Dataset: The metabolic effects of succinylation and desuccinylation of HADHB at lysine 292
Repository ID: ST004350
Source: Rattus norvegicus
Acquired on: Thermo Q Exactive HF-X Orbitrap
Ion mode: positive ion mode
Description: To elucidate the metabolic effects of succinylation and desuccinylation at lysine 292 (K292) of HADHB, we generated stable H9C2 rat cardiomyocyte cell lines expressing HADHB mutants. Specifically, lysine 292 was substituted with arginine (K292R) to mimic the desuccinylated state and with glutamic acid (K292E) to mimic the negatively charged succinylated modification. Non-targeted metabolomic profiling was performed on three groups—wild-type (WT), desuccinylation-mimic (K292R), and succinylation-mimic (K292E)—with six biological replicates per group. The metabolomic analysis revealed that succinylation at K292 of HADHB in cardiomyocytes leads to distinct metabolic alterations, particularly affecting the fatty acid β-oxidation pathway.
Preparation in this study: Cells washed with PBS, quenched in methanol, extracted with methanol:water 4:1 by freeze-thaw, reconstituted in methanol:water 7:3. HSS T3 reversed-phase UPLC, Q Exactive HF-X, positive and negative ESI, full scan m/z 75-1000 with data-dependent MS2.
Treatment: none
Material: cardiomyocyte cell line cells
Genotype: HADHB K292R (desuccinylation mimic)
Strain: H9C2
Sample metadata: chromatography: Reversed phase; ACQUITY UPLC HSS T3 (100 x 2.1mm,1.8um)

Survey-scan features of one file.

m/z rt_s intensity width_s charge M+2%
221.0105 574 8.6e5 10 - -
201.0887 575 9.6e5 20 - -
115.0869 575 8.3e5 9 - -
163.0472 576 8.1e5 22 - -
147.0804 576 7.8e5 11 - -
132.5367 576 8.4e5 12 - -
217.0104 576 8.2e5 16 - -
251.9555 576 7.7e5 18 - -
238.9526 577 1.1e6 21 - -
209.0082 577 8.4e5 6 - -
85.0766 578 7.0e6 3 - -
86.0605 578 3.2e6 16 - -
101.0714 578 3.0e6 3 - -
115.0505 578 1.5e6 5 - -
75.0566 578 7.9e5 10 - -
149.0596 578 7.5e5 3 - -
84.0448 579 5.9e6 4 - -
109.9791 579 9.4e5 7 - -
195.0165 579 7.8e5 27 - -
105.0165 579 8.2e5 13 - -
81.0535 579 7.7e5 16 - -
114.9643 579 7.7e5 5 - -
158.0812 579 7.5e5 4 - -
114.9677 582 8.7e5 18 - -
99.0105 582 7.8e5 10 - -
111.0557 582 8.9e5 16 - -
292.2346 584 7.8e5 16 - -
109.0764 584 7.4e5 9 - -
254.9536 587 7.4e5 5 - -
108.5179 588 8.0e5 12 - -
196.9842 588 2.7e6 5 1 -
379.3053 588 8.4e5 19 - -
118.9843 588 7.7e5 11 - -
126.0219 591 7.6e5 13 - -
213.1853 591 7.6e5 18 - -
107.0494 597 9.8e5 22 - -
133.0646 597 8.1e5 6 - -
